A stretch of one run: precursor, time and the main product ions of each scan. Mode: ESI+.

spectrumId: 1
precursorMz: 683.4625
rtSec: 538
325.209 → 7
333.246 → 4
351.228 → 3
359.261 → 4
373.191 → 4
373.233 → 5
381.234 → 6
680.497 → 4
681.496 → 9
683.460 → 100

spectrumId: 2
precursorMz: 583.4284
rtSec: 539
267.087 → 3
307.237 → 4
311.186 → 4
311.255 → 9
313.264 → 6
385.169 → 3
549.496 → 4
580.423 → 3
581.414 → 11
583.432 → 100

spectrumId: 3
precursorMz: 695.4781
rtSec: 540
227.101 → 19
256.143 → 8
347.219 → 10
375.252 → 7
383.217 → 9
384.218 → 6
385.238 → 7
693.467 → 17
693.513 → 15
695.481 → 100

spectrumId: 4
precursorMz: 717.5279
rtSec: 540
184.074 → 11
403.242 → 10
404.251 → 7
404.275 → 9
405.264 → 19
583.428 → 17
584.431 → 9
659.457 → 8
715.509 → 39
717.526 → 100

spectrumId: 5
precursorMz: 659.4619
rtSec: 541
344.216 → 3
345.167 → 4
345.208 → 6
346.199 → 2
346.224 → 2
381.239 → 2
656.486 → 12
657.384 → 3
657.473 → 18
659.461 → 100

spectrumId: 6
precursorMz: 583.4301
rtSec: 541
191.140 → 6
239.141 → 7
285.244 → 13
299.172 → 6
311.222 → 9
311.259 → 7
313.288 → 7
581.261 → 6
581.427 → 18
583.429 → 100

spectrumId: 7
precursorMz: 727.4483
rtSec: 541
184.077 → 7
417.260 → 8
659.457 → 100
660.465 → 40
661.461 → 6
725.489 → 6
725.545 → 6

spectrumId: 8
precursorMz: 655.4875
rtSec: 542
313.273 → 9
341.206 → 30
342.221 → 7
343.225 → 10
397.244 → 7
584.441 → 7
652.466 → 6
653.293 → 5
653.471 → 100
655.482 → 79

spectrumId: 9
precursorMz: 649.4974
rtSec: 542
285.227 → 9
313.271 → 13
337.232 → 46
341.213 → 17
393.253 → 9
583.430 → 26
584.428 → 18
646.512 → 8
647.489 → 22
649.504 → 100

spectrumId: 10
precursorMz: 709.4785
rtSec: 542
184.073 → 3
332.259 → 4
351.231 → 3
359.256 → 4
381.249 → 5
385.269 → 3
705.518 → 3
706.531 → 4
707.512 → 5
709.481 → 100

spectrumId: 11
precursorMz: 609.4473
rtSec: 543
107.095 → 3
131.083 → 3
179.136 → 4
277.216 → 3
313.274 → 5
335.213 → 3
606.473 → 6
607.411 → 7
607.465 → 17
609.446 → 100

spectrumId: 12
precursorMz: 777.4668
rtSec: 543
184.063 → 6
373.205 → 6
709.365 → 13
709.481 → 100
710.483 → 52
711.485 → 12
712.476 → 5
774.580 → 7
775.473 → 6
775.544 → 12

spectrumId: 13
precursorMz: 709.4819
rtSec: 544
184.077 → 5
351.218 → 5
352.226 → 6
381.239 → 10
407.233 → 4
407.270 → 4
706.474 → 5
706.528 → 6
707.528 → 14
709.478 → 100

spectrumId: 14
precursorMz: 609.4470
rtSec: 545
299.193 → 3
311.255 → 6
313.264 → 7
333.244 → 5
355.229 → 4
565.381 → 3
606.477 → 3
607.404 → 3
607.490 → 24
609.449 → 100

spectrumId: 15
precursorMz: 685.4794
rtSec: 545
133.091 → 5
353.243 → 8
355.220 → 7
371.257 → 6
375.206 → 5
375.243 → 7
387.288 → 8
682.510 → 11
683.477 → 35
685.485 → 100

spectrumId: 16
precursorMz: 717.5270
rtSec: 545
184.076 → 5
373.230 → 3
405.256 → 18
406.275 → 5
583.444 → 10
584.436 → 3
647.472 → 3
714.514 → 5
715.516 → 13
717.528 → 100

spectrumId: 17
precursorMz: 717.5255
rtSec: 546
184.073 → 4
401.263 → 5
405.261 → 30
406.264 → 3
583.420 → 5
584.427 → 3
647.476 → 4
714.534 → 6
715.482 → 9
717.526 → 100

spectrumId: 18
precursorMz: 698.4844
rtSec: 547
343.233 → 14
379.260 → 10
559.407 → 9
633.447 → 21
633.506 → 25
695.141 → 11
695.487 → 39
696.124 → 10
696.488 → 26
698.494 → 100

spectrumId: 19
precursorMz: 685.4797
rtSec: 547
184.075 → 1
285.215 → 1
359.207 → 1
381.228 → 2
429.265 → 1
682.447 → 1
682.500 → 3
683.400 → 2
683.493 → 5
685.479 → 100

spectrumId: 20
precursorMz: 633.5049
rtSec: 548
217.146 → 4
303.237 → 3
313.275 → 11
321.242 → 17
322.242 → 3
377.265 → 4
630.466 → 6
631.399 → 4
631.476 → 13
633.500 → 100

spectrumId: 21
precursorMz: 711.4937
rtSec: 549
168.091 → 2
184.071 → 3
376.242 → 3
386.280 → 2
407.253 → 3
708.501 → 2
709.319 → 2
709.426 → 5
709.496 → 20
711.495 → 100

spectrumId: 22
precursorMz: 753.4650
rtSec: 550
184.074 → 19
400.251 → 6
403.285 → 6
440.252 → 7
472.316 → 7
685.329 → 9
685.478 → 100
686.487 → 43
687.473 → 11
751.519 → 16

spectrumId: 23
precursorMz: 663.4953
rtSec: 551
109.101 → 7
173.130 → 7
175.143 → 9
199.145 → 8
248.198 → 13
335.250 → 8
351.254 → 7
597.446 → 9
660.505 → 10
661.473 → 100

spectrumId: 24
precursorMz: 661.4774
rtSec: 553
248.202 → 26
249.203 → 5
313.271 → 5
325.235 → 4
357.237 → 3
409.271 → 4
658.503 → 8
659.388 → 5
659.485 → 29
661.477 → 100

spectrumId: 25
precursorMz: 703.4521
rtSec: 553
635.326 → 7
635.462 → 100
636.380 → 10
636.442 → 31
636.472 → 36
637.458 → 14
700.507 → 19
701.492 → 36
701.534 → 40
703.449 → 9

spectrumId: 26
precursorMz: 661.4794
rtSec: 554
189.165 → 5
248.199 → 23
249.197 → 5
325.215 → 6
331.260 → 7
658.471 → 4
658.528 → 5
659.424 → 10
659.489 → 27
661.477 → 100

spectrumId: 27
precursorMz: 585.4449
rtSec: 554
97.101 → 7
239.157 → 7
250.138 → 6
267.208 → 7
285.205 → 7
285.232 → 10
311.242 → 15
583.409 → 8
583.437 → 11
585.449 → 100

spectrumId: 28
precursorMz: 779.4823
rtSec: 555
184.073 → 6
373.206 → 5
711.264 → 4
711.496 → 100
712.499 → 62
713.470 → 10
713.520 → 7
775.588 → 6
777.495 → 6
777.564 → 10

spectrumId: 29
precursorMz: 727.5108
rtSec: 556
661.331 → 5
661.477 → 100
662.480 → 36
663.486 → 5
723.506 → 7
724.514 → 13
725.523 → 25
727.505 → 51

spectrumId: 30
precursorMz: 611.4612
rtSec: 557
95.083 → 7
102.120 → 6
109.102 → 7
285.237 → 6
312.266 → 6
313.276 → 8
329.246 → 7
568.409 → 8
609.448 → 32
611.469 → 100

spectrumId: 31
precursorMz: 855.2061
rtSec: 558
184.072 → 26
216.929 → 2
226.945 → 3
300.057 → 2
355.071 → 3
361.013 → 2
687.498 → 4
851.598 → 2
853.572 → 2
855.207 → 100

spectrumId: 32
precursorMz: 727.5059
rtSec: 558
659.490 → 4
661.479 → 100
662.395 → 5
662.480 → 23
685.417 → 4
685.438 → 6
723.501 → 6
724.429 → 5
724.521 → 12
725.521 → 29

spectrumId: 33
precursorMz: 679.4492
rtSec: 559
365.265 → 8
609.449 → 8
611.460 → 100
612.465 → 35
613.469 → 9
677.527 → 44

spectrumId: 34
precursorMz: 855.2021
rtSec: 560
125.000 → 5
184.074 → 100
185.079 → 7
851.647 → 6
855.203 → 36

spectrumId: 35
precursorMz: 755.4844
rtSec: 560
184.072 → 23
449.267 → 7
685.490 → 10
687.362 → 10
687.495 → 100
688.492 → 35
689.502 → 14
751.501 → 6
753.504 → 8
753.560 → 8

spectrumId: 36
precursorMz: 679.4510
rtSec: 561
365.267 → 13
366.269 → 4
611.332 → 4
611.462 → 100
612.466 → 46
613.473 → 12
677.457 → 8
677.524 → 42

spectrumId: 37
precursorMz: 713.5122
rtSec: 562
147.118 → 2
257.239 → 2
327.229 → 5
385.270 → 2
407.264 → 2
415.248 → 2
711.242 → 2
711.507 → 18
711.752 → 2
713.510 → 100

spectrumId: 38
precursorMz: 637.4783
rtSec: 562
121.096 → 2
311.249 → 2
311.279 → 3
318.199 → 2
381.208 → 2
634.491 → 2
635.403 → 3
635.472 → 13
635.525 → 14
637.476 → 100

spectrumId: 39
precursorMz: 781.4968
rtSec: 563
184.070 → 5
711.512 → 5
713.342 → 4
713.390 → 6
713.515 → 100
714.340 → 6
714.516 → 46
715.487 → 7
715.533 → 13
716.514 → 5

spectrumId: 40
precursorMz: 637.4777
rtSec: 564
167.143 → 2
231.221 → 2
309.249 → 3
311.272 → 2
333.243 → 2
383.258 → 3
634.522 → 2
635.474 → 9
635.514 → 12
637.477 → 100

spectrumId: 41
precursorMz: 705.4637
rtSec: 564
372.247 → 6
389.264 → 6
636.472 → 4
637.479 → 100
638.487 → 27
639.480 → 12
702.505 → 10
702.550 → 6
703.493 → 11
703.544 → 12

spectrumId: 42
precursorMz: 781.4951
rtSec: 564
428.365 → 4
612.463 → 5
711.499 → 9
713.505 → 100
714.393 → 5
714.500 → 42
715.480 → 10
715.519 → 12
778.526 → 4
779.535 → 5

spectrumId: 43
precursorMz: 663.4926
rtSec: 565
151.092 → 10
188.117 → 7
290.117 → 7
332.232 → 6
358.205 → 7
385.257 → 7
599.328 → 6
660.508 → 6
661.504 → 58
663.501 → 100

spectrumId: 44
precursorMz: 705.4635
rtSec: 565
263.161 → 4
311.261 → 4
637.308 → 5
637.392 → 13
637.479 → 100
638.481 → 56
639.487 → 9
702.520 → 7
703.479 → 11
703.533 → 10

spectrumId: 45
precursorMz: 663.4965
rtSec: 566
105.067 → 8
107.091 → 5
248.195 → 6
351.244 → 6
389.295 → 6
660.492 → 5
661.408 → 10
661.472 → 21
661.533 → 45
663.487 → 100

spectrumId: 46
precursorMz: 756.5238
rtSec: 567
184.056 → 12
231.197 → 8
687.510 → 24
689.505 → 23
690.526 → 12
694.518 → 7
753.505 → 13
753.547 → 15
754.527 → 16
756.523 → 100

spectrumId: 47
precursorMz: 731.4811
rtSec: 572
325.207 → 4
339.281 → 4
494.363 → 4
663.353 → 6
663.495 → 100
664.497 → 46
665.501 → 15
728.493 → 5
729.482 → 6
729.566 → 12

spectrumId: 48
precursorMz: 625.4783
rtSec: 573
296.326 → 33
311.303 → 12
340.343 → 11
413.969 → 13
534.598 → 14
540.008 → 42
622.033 → 100
622.998 → 33
623.037 → 39
625.476 → 29

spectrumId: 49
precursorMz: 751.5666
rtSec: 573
184.068 → 7
371.238 → 7
375.255 → 20
401.264 → 14
613.461 → 38
614.477 → 18
637.467 → 7
749.437 → 11
749.533 → 11
751.561 → 100

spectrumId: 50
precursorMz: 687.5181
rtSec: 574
353.234 → 5
353.265 → 5
363.275 → 4
373.234 → 5
375.236 → 5
643.500 → 5
685.339 → 6
685.425 → 19
685.519 → 12
687.514 → 100

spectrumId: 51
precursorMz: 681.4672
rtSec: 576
303.217 → 5
611.441 → 9
612.461 → 6
613.476 → 100
614.490 → 31
615.449 → 5
615.503 → 8
679.500 → 14

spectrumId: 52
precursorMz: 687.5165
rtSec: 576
329.202 → 12
335.248 → 9
353.237 → 12
353.262 → 17
354.271 → 11
357.238 → 24
358.242 → 17
685.421 → 21
685.517 → 22
687.510 → 100

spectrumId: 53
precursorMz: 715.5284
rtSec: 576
167.056 → 4
184.070 → 5
344.116 → 4
371.241 → 5
386.265 → 5
651.482 → 12
712.528 → 4
713.455 → 7
713.518 → 17
715.528 → 100

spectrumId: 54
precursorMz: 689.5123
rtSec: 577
329.210 → 33
353.225 → 8
353.262 → 15
357.233 → 18
359.278 → 9
375.248 → 15
686.429 → 9
687.376 → 10
687.501 → 97
689.514 → 100

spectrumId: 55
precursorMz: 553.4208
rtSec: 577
298.342 → 4
371.221 → 9
550.497 → 5
550.624 → 100
551.629 → 65
553.424 → 50

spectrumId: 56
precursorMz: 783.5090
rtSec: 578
713.514 → 9
714.522 → 4
715.351 → 4
715.520 → 100
716.527 → 48
717.533 → 9

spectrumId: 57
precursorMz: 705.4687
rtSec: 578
313.271 → 8
637.481 → 100
638.399 → 9
638.486 → 47
639.489 → 90
640.486 → 24
701.520 → 8
702.530 → 16
703.475 → 12
703.538 → 10

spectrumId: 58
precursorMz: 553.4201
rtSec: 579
171.006 → 4
298.353 → 7
371.214 → 13
372.220 → 5
550.623 → 100
551.461 → 5
551.634 → 76
553.424 → 72

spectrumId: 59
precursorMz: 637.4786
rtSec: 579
139.117 → 6
163.068 → 8
226.945 → 7
313.269 → 26
325.218 → 16
357.248 → 9
381.270 → 6
635.389 → 5
635.481 → 20
637.472 → 100

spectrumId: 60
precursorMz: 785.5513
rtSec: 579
651.457 → 7
651.510 → 8
715.527 → 100
716.533 → 49
717.512 → 11
783.557 → 5
783.584 → 6
785.547 → 25

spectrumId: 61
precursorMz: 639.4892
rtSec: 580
97.101 → 5
122.107 → 4
313.277 → 5
314.273 → 7
325.211 → 7
339.284 → 6
571.465 → 5
575.464 → 7
637.477 → 60
639.494 → 100

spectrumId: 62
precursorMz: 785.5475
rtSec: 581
651.502 → 9
715.528 → 100
716.395 → 6
716.521 → 50
717.519 → 18
783.593 → 6
785.551 → 18

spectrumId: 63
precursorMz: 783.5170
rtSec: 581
184.073 → 8
614.489 → 9
651.505 → 8
713.482 → 8
713.542 → 11
714.555 → 8
715.525 → 100
716.359 → 7
716.533 → 57
717.531 → 28

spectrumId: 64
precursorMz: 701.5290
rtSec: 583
325.229 → 27
326.227 → 10
353.258 → 23
361.235 → 9
371.255 → 42
372.244 → 10
399.286 → 19
445.283 → 9
698.423 → 9
701.532 → 100

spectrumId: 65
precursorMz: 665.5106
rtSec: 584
265.247 → 4
311.282 → 6
662.498 → 4
663.417 → 4
663.471 → 9
663.508 → 14
665.509 → 100

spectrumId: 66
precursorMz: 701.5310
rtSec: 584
325.227 → 11
349.267 → 11
353.270 → 38
371.252 → 76
372.261 → 25
373.266 → 8
399.279 → 17
639.499 → 9
699.526 → 15
701.529 → 100

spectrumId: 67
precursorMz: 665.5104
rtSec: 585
95.082 → 4
597.490 → 3
663.482 → 10
665.507 → 100

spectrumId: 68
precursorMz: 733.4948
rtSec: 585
349.213 → 5
400.287 → 5
663.496 → 10
665.510 → 100
666.516 → 43
667.335 → 5
667.495 → 13

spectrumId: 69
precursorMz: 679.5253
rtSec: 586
214.127 → 5
305.061 → 5
365.096 → 8
611.451 → 5
613.475 → 17
614.485 → 7
677.438 → 6
677.508 → 18
679.518 → 100

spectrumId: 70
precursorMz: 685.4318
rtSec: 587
685.142 → 1
685.431 → 100

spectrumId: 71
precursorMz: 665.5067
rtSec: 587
383.135 → 8
439.197 → 35
440.209 → 9
495.183 → 12
495.264 → 100
496.260 → 28
551.319 → 42
552.331 → 18
607.380 → 20
665.511 → 27

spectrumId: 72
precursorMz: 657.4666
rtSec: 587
275.187 → 6
589.294 → 5
589.432 → 26
589.476 → 100
590.476 → 21
591.457 → 9
591.502 → 17
655.514 → 6
655.560 → 6

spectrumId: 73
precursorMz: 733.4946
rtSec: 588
552.344 → 7
663.443 → 9
663.501 → 9
665.406 → 13
665.510 → 100
666.514 → 44
667.498 → 9
687.444 → 7
688.428 → 19
689.464 → 20

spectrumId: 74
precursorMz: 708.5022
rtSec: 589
495.263 → 36
496.263 → 10
551.324 → 32
552.333 → 20
607.394 → 25
608.393 → 14
639.492 → 100
640.492 → 40
641.506 → 13
663.446 → 14

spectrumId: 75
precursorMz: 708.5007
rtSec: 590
495.264 → 22
496.282 → 7
551.328 → 29
552.336 → 11
607.389 → 23
608.386 → 9
639.494 → 100
640.496 → 32
641.504 → 7
663.447 → 12

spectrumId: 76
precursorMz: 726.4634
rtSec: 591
685.434 → 100
686.436 → 48
687.440 → 11

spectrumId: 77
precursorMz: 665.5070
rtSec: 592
383.137 → 14
439.202 → 46
440.197 → 16
495.261 → 100
496.267 → 28
551.330 → 45
552.331 → 21
607.389 → 14
608.385 → 13
665.505 → 70

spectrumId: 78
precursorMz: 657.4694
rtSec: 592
313.270 → 8
589.383 → 10
589.482 → 100
590.400 → 13
590.483 → 42
591.484 → 11
654.493 → 6
655.467 → 5
655.523 → 11

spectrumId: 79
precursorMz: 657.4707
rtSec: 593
178.099 → 4
220.207 → 5
589.474 → 100
590.476 → 42
591.475 → 8
592.489 → 6
654.524 → 7
655.528 → 29

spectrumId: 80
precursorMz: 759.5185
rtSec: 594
184.071 → 7
327.232 → 4
589.497 → 6
623.520 → 5
691.529 → 100
692.465 → 7
692.528 → 41
693.530 → 21
756.558 → 5

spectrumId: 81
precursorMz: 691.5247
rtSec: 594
623.428 → 15
623.492 → 29
624.496 → 25
687.406 → 13
687.446 → 20
688.378 → 11
688.440 → 59
689.448 → 11
689.511 → 14
691.526 → 100

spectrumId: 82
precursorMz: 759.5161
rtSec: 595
102.128 → 4
184.075 → 5
587.422 → 5
623.492 → 9
689.510 → 9
691.527 → 100
692.444 → 13
692.527 → 50
693.522 → 10
757.553 → 4

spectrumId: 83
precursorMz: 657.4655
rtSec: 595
313.266 → 8
589.397 → 10
589.481 → 84
590.206 → 8
590.481 → 36
591.434 → 8
591.473 → 7
654.494 → 9
655.383 → 7
655.532 → 100

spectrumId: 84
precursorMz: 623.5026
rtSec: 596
331.943 → 31
353.959 → 27
393.977 → 31
413.991 → 38
475.988 → 32
477.988 → 34
540.003 → 100
557.999 → 35
621.922 → 22
623.501 → 98

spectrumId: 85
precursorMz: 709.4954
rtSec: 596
495.268 → 15
551.327 → 11
607.388 → 12
639.496 → 100
640.413 → 10
640.500 → 34
641.512 → 98
642.515 → 36
643.508 → 17
663.457 → 12

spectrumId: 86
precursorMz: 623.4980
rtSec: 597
204.970 → 40
340.353 → 33
353.953 → 28
371.264 → 30
393.967 → 52
477.990 → 61
540.007 → 69
621.883 → 43
621.930 → 57
623.492 → 100

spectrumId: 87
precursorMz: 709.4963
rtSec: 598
313.271 → 6
495.267 → 6
551.323 → 10
607.379 → 7
639.492 → 64
640.490 → 28
641.422 → 11
641.504 → 100
642.500 → 32
643.516 → 13

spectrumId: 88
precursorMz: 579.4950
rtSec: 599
211.092 → 8
237.240 → 6
577.389 → 6
577.440 → 6
577.478 → 7
579.492 → 100

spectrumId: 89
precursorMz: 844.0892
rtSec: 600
158.963 → 44
226.952 → 100
641.505 → 15
705.516 → 15
717.542 → 12
840.649 → 17
841.540 → 10
841.600 → 22
841.651 → 15
844.086 → 34

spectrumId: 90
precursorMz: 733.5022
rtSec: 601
665.472 → 32
665.511 → 44
666.459 → 12
666.518 → 24
667.301 → 7
667.525 → 100
668.421 → 5
668.531 → 41
669.480 → 5
669.518 → 5

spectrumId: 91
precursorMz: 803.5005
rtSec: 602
335.257 → 4
665.504 → 9
666.520 → 7
667.353 → 5
667.412 → 5
667.526 → 100
668.400 → 4
668.535 → 48
669.524 → 15
801.605 → 4

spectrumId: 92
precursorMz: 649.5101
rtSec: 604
264.266 → 5
399.121 → 4
647.440 → 5
649.516 → 100

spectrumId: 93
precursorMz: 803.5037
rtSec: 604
401.268 → 6
665.526 → 9
666.503 → 7
667.523 → 100
668.424 → 5
668.524 → 46
669.488 → 5
669.531 → 7
801.554 → 4

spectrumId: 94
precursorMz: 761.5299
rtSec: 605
629.518 → 4
691.438 → 4
691.527 → 39
692.471 → 7
692.537 → 11
693.452 → 12
693.544 → 100
694.546 → 39
695.549 → 10

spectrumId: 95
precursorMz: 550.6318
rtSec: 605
281.298 → 2
298.343 → 5
299.358 → 3
550.626 → 100

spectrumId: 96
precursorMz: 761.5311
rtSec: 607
184.074 → 9
691.449 → 6
691.524 → 37
692.548 → 20
693.541 → 100
694.422 → 8
694.546 → 58
695.520 → 10
695.564 → 13
759.545 → 11

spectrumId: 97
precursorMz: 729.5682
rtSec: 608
353.261 → 53
354.265 → 12
399.286 → 81
400.297 → 26
660.578 → 18
685.440 → 100
686.316 → 9
686.443 → 64
687.440 → 23
729.568 → 60

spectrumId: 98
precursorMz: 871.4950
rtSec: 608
158.964 → 100
226.953 → 82
278.146 → 6
667.526 → 16
668.518 → 13
670.537 → 7
735.461 → 6
867.661 → 6
868.648 → 8
869.546 → 6

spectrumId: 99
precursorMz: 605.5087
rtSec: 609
200.956 → 12
209.082 → 11
563.419 → 6
603.433 → 9
603.508 → 16
605.512 → 100

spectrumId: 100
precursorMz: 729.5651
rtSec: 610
353.264 → 78
354.269 → 18
377.308 → 17
399.292 → 99
400.293 → 20
591.495 → 22
685.438 → 100
686.439 → 56
687.436 → 15
729.569 → 73

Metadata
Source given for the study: animalia
Mass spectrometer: maXis
Preparation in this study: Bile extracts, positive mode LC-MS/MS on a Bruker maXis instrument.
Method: positive mode LC-MS/MS, maXis
Material: bile
Title: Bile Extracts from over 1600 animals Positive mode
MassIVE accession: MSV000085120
